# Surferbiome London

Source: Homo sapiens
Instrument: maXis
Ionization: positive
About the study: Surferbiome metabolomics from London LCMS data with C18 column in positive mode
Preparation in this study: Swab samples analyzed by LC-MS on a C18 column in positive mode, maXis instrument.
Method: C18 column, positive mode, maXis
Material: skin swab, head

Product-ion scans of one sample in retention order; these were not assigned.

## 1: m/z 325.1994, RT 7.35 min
strong (>30%): 325.1982
medium (5-30%): 278.2111 277.2163 105.0673 149.0975 124.1261 241.2156 183.1060 323.2607 265.2530 139.1453 233.1158 249.2561 135.1165 153.1688 259.2047 289.3060 146.1029

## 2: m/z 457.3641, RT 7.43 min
strong (>30%): 271.1530 455.3527 439.3529 421.3448 132.0990 137.1336 175.1455 455.3147 121.1017 95.0829 437.3732 259.2044 422.3521 123.0851 164.1108 453.2857 235.1687 303.2395

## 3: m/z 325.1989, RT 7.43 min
strong (>30%): 325.1986
medium (5-30%): 177.1751 114.9602 309.2331 273.2570 323.1805 85.1002 141.1431 133.1039 245.2301 307.2926 82.9847 146.1004 141.1667 285.2884 280.2177 193.1162 277.2323

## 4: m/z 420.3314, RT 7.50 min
strong (>30%): 171.1385
medium (5-30%): 180.9892 172.1407 195.1233 293.1175 275.2718 152.9932 403.3062 173.1421 253.2576 404.3154 227.2020 97.0984 235.1679 239.1515 268.3081 355.2316 134.9819

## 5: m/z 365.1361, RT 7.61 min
strong (>30%): 365.1377
medium (5-30%): 151.0966 165.9648
weak (<5%): 115.1116 164.0217 99.0750 165.1106 290.3503 249.1430 181.0994 254.2514 308.2377 279.0942 168.0946 197.1927 148.9713 347.8817 363.2292

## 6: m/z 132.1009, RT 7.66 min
strong (>30%): 132.1007 86.0945
medium (5-30%): 113.0139 111.0195 87.1091
weak (<5%): 99.9812

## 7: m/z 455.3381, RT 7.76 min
strong (>30%): 455.3359
medium (5-30%): 453.3317 437.3395 285.2650 367.3103 116.0670 175.9839 161.0592 249.1650 421.3444 118.1212 112.0778 177.1635 275.2719 438.3430 195.1159 137.0988 153.0876

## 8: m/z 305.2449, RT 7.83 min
strong (>30%): 305.2477
medium (5-30%): 183.1005 213.0991 293.1652 199.1741 125.1292 113.0543 225.0856 233.1522 181.1181 221.1337 244.1140 198.0843 298.2584 290.2759 85.0987 289.2745
weak (<5%): 89.0232

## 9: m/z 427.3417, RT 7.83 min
strong (>30%): 427.3412
medium (5-30%): 393.3518 425.3415 411.3624 143.0840 113.0585 131.0879 95.0488 149.1339 425.2873 185.1350 411.3300 145.1035 161.0945 186.1255 91.0528 177.1249 203.1865

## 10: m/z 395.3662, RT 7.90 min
strong (>30%): 395.3625 393.2990 377.3272 195.1265
medium (5-30%): 379.3364 159.1150 133.0833 353.3458 89.0574 275.1696 219.2046 301.2766 378.3277 235.2420 83.0934 81.0692 241.1908 299.2719

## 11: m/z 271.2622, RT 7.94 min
strong (>30%): 271.2642
medium (5-30%): 159.1367 121.1017 89.0569 166.0570 85.0966 85.1061 109.1010 268.2722 153.1367 234.2308 83.0844 83.0481 167.0190 173.1499 91.0527 103.0759 177.0983

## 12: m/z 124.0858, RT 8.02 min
strong (>30%): 124.0849
weak (<5%): 95.0855

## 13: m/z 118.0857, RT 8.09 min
strong (>30%): 118.0861
medium (5-30%): 117.0671

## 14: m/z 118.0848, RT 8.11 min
strong (>30%): 118.0848
medium (5-30%): 114.6003

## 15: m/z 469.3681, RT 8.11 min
strong (>30%): 469.3719 409.3472 391.3415 189.1659 452.3786 151.1100
medium (5-30%): 376.0823 283.1704 99.1146 239.1483 327.2405 245.2305 183.1327 162.1381 249.1900 105.0693 125.1336 159.1225

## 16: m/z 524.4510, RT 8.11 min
strong (>30%): 509.4038 227.1240 177.1080 524.4481 522.3917 507.4248 413.3653 278.2513 115.0860 157.1153 245.2301 508.4326 127.1473 484.3547 123.1138 227.2379 253.1373 133.0833

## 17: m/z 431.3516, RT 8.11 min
strong (>30%): 413.3438 411.3557 395.3391 413.3767 118.0844 429.2637 429.3735 107.0839 127.0734 393.3535 109.1051 193.1245 163.1471 177.0878 418.3757 215.1823 121.1017 394.3714

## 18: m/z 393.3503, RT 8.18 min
strong (>30%): 393.3499 377.3262 137.1313 160.1170 145.1002 195.1176 252.1799 97.0984 255.2121 111.1189 157.0978 133.1054 147.1142 311.2343 194.2061 91.0502 269.2386 161.1297

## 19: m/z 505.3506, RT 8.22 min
strong (>30%): 505.3510
medium (5-30%): 503.3325 463.3525 143.1056 199.1294 268.2218 109.0617 239.2410 413.2368 91.0510 502.3134 133.1019 151.0898 85.1006 107.0832 212.1319 99.0475 113.0587

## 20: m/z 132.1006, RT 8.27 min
strong (>30%): 132.1003 86.0945
medium (5-30%): 110.1333 87.0981 109.0180 101.0077 100.0135 115.9621
weak (<5%): 111.0196

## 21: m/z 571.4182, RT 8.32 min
strong (>30%): 571.4191
medium (5-30%): 337.0993 569.4322 423.3640 365.1317 177.1168 223.0413 109.0657 368.3089 195.1130 155.0664 85.1041 165.0889 94.0629 381.3161 111.0782 535.4442 281.2136

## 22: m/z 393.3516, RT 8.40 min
strong (>30%): 393.3472 195.1206 89.0589 377.3278 199.1449 125.0936 149.0195 173.1369 239.1823 83.0852 203.2031 275.2092
medium (5-30%): 253.1896 337.1065 295.2450 125.1314 213.0910 133.0994

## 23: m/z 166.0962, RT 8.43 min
strong (>30%): 166.0969 124.0862
medium (5-30%): 93.1283 126.0962 86.0126
weak (<5%): 124.8581 162.1636

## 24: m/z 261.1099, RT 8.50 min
strong (>30%): 261.1109
medium (5-30%): 95.0468 233.0368 125.0936 153.0949 135.1159 114.1220 149.0999 209.1197 243.1613 111.0406 179.1758 227.1660 225.1452 179.1412
weak (<5%): 174.0955 245.9155 196.0527

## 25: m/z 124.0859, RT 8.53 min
strong (>30%): 124.0861
medium (5-30%): 83.0572 108.0571 82.0656 93.8953
weak (<5%): 119.1540

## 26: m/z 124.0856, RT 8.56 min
strong (>30%): 124.0862
medium (5-30%): 107.1188 107.0489
weak (<5%): 120.0605

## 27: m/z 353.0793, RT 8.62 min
strong (>30%): 351.2126 353.0823 209.0708 230.1508 330.8813 199.0758 333.0389 158.0835 97.0640 233.0944 213.1634
medium (5-30%): 170.9935 281.1936 163.0786 204.0597 301.2214 184.2130 140.1530

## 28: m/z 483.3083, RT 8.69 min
strong (>30%): 483.3089
medium (5-30%): 337.1058 355.3251 97.1004 441.7971 481.3864 125.0580 239.1514 469.2908 465.3809 131.0843 183.1730 283.1719 169.0831 189.0932 481.3560 193.1189 466.4230

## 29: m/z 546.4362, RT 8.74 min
strong (>30%): 337.1051 511.3927 273.1673
medium (5-30%): 338.1088 313.2769 217.1504 291.1513 228.1256 511.4370 386.3044 227.1293 259.0698 274.1754 211.2087 210.1181 133.0822 250.1760 231.2163

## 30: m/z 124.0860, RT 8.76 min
strong (>30%): 124.0854
weak (<5%): 93.8913 94.9692
